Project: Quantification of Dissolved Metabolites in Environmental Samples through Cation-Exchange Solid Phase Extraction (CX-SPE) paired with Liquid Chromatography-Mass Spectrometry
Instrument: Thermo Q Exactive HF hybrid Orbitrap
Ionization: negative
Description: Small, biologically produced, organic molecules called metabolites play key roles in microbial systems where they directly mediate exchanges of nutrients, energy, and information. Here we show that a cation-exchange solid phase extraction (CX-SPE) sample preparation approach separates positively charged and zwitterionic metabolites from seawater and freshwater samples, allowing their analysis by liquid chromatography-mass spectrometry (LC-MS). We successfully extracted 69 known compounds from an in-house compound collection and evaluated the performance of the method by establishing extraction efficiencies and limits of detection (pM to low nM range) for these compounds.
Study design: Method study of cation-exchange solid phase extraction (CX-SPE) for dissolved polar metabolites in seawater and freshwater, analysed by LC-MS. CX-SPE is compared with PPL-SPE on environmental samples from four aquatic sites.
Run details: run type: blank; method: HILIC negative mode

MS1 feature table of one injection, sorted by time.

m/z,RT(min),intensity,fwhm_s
143.026,12.80,5.7e4,13
61.027,12.80,5.5e4,16
152.035,12.80,4.5e4,153
212.017,12.81,7.6e4,32
192.998,12.85,9.0e4,11
243.100,12.85,8.6e4,9
61.998,12.85,6.5e4,36
176.046,12.85,4.6e4,19
233.155,12.85,4.3e4,26
175.024,12.86,1.3e5,19
170.009,12.86,6.0e4,9
232.991,12.86,4.9e4,8
114.935,12.88,9.1e4,13
122.035,12.89,2.4e5,9
169.052,12.89,5.5e4,8
89.014,12.91,8.5e4,8
156.056,12.91,7.0e4,9
61.116,12.98,1.4e5,16
101.023,12.98,1.0e5,134
182.009,13.01,6.4e4,18
61.027,13.01,5.5e4,6
114.935,13.03,8.2e4,7
122.035,13.04,1.6e5,9
191.019,13.04,6.1e4,26
212.131,13.06,6.3e4,23
145.014,13.07,6.1e4,21
212.020,13.09,6.6e4,15
125.899,13.09,5.8e4,8
61.002,13.11,7.4e4,11
61.027,13.11,5.0e4,6
114.935,13.12,8.7e4,6
125.899,13.17,7.1e4,21
61.027,13.19,5.9e4,11
210.079,13.21,1.1e5,20
202.074,13.21,1.1e5,10
114.935,13.21,1.1e5,5
151.062,13.21,6.0e4,5
143.035,13.21,4.3e4,29
93.045,13.21,4.1e4,17
121.029,13.22,2.5e5,59
76.003,13.24,4.5e4,6
146.965,13.25,2.0e5,165
400.869,13.25,1.7e5,94
174.067,13.25,6.4e4,23
145.983,13.25,5.2e4,193
92.927,13.25,4.4e4,59
119.946,13.27,7.0e4,71
180.926,13.27,6.3e4,83
66.009,13.29,1.8e5,18
94.004,13.29,4.4e4,16
144.975,13.30,1.9e5,143
114.935,13.30,9.5e4,9
101.980,13.30,5.4e4,96
428.851,13.30,4.2e4,59
61.036,13.32,6.0e4,21
286.891,13.32,5.1e4,19
234.922,13.32,4.2e4,35
115.076,13.34,1.4e5,110
115.003,13.38,2.1e5,29
163.024,13.38,1.5e5,35
61.002,13.38,1.5e5,12
61.027,13.40,5.8e4,11
99.008,13.40,4.2e4,56
121.029,13.42,3.0e5,27
160.062,13.42,7.0e4,15
95.060,13.42,4.3e4,25
76.987,13.42,4.2e4,21
122.035,13.43,2.8e5,27
108.019,13.43,1.6e5,6
111.055,13.43,1.6e5,25
61.116,13.43,1.3e5,6
178.062,13.43,6.0e4,6
76.003,13.43,5.7e4,5
158.035,13.43,4.2e4,23
114.935,13.45,9.3e4,6
294.904,13.47,3.1e5,103
181.014,13.47,2.0e5,15
166.022,13.47,1.0e5,20
61.998,13.47,7.5e4,37
350.871,13.47,7.0e4,81
118.951,13.47,5.0e4,42
334.897,13.48,2.4e5,93
214.081,13.48,2.0e5,43
166.957,13.48,1.8e5,237
440.862,13.48,8.6e4,45
227.105,13.48,5.7e4,60
125.899,13.50,6.6e4,9
417.976,13.50,6.0e4,39
61.027,13.50,5.7e4,11
212.016,13.52,5.7e4,19
348.871,13.52,4.9e4,36
138.941,13.52,4.5e4,98
258.922,13.52,4.2e4,44
204.913,13.53,1.2e5,102
107.986,13.53,5.5e4,24
506.833,13.53,4.3e4,41
238.998,13.55,1.4e5,19
416.843,13.55,5.9e4,39
74.961,13.55,4.6e4,69
268.925,13.56,1.2e5,98
255.101,13.60,4.7e4,38
193.035,13.60,4.4e4,32
114.935,13.65,9.0e4,12
244.906,13.68,1.2e5,99
125.899,13.70,6.7e4,47
152.986,13.73,1.3e5,13
61.027,13.73,5.7e4,27
157.086,13.73,4.5e4,45
226.995,13.76,1.2e5,26
139.006,13.76,1.2e5,26
61.017,13.78,8.5e4,43
310.878,13.81,9.0e4,89
215.002,13.81,7.7e4,11
109.941,13.81,6.1e4,19
170.004,13.81,4.2e4,15
137.046,13.81,4.1e4,30
122.035,13.83,2.3e5,6
61.116,13.83,1.6e5,10
141.000,13.83,1.3e5,41
210.079,13.83,7.9e4,18
212.132,13.84,6.5e4,44
281.052,13.86,7.1e4,17
227.105,13.86,7.0e4,15
76.003,13.86,5.7e4,30
114.935,13.93,1.0e5,15
138.978,13.93,5.5e4,22
122.035,13.94,2.8e5,8
144.975,13.94,1.8e5,53
212.018,13.94,6.8e4,37
200.058,13.94,5.4e4,87
178.934,13.94,5.2e4,79
158.035,13.94,4.4e4,11
237.090,13.94,4.4e4,13
126.934,13.94,4.2e4,12
200.986,13.96,2.9e5,14
99.989,13.98,1.0e5,12
155.988,14.01,5.2e4,14
139.937,14.01,4.2e4,169
61.027,14.09,5.8e4,17
61.001,14.11,2.9e5,6
117.928,14.11,5.5e4,12
141.000,14.13,1.2e5,31
61.027,14.13,6.2e4,21
180.078,14.13,4.3e4,23
78.918,14.14,6.8e4,108
116.034,14.14,4.2e4,56
161.046,14.16,2.1e5,4
69.008,14.16,6.6e4,7
115.014,14.16,4.7e4,9
76.003,14.16,4.7e4,13
139.006,14.18,1.1e5,28
114.935,14.18,8.2e4,8
320.896,14.19,4.3e4,31
87.008,14.21,9.1e4,36
223.995,14.21,6.6e4,23
336.328,14.21,4.2e4,42
61.004,14.22,4.6e4,12
194.906,14.24,3.2e5,4
137.940,14.24,2.4e5,183
195.906,14.24,4.6e4,14
174.067,14.29,8.7e4,17
109.941,14.29,4.9e4,27
188.094,14.29,4.5e4,33
255.101,14.29,4.2e4,23
136.942,14.31,1.5e5,44
237.090,14.31,4.4e4,21
110.939,14.36,1.0e5,43
61.027,14.36,5.9e4,7
117.928,14.36,5.1e4,11
100.490,14.38,2.1e5,4
168.981,14.38,5.6e4,11
115.029,14.38,5.5e4,13
474.891,14.38,4.3e4,15
149.009,14.39,2.8e5,33
328.933,14.39,1.5e5,15
100.986,14.39,1.2e5,12
114.935,14.39,9.4e4,12
374.953,14.39,9.0e4,14
434.898,14.39,7.9e4,14
285.965,14.39,6.2e4,13
118.998,14.41,2.0e5,26
262.961,14.41,2.0e5,15
171.983,14.41,1.3e5,16
158.975,14.41,6.2e4,12
117.091,14.41,4.3e4,53
122.035,14.42,2.7e5,11
100.490,14.42,2.2e5,8
95.013,14.42,9.9e4,12
424.963,14.42,5.2e4,8
79.956,14.44,1.6e5,17
368.926,14.44,1.0e5,14
156.996,14.44,9.6e4,17
203.985,14.44,5.1e4,14
61.001,14.47,2.1e5,7
141.000,14.47,1.2e5,10
61.027,14.47,6.0e4,18
312.964,14.47,4.8e4,13
84.990,14.47,4.7e4,42
114.019,14.52,1.2e5,28
94.004,14.52,5.4e4,20
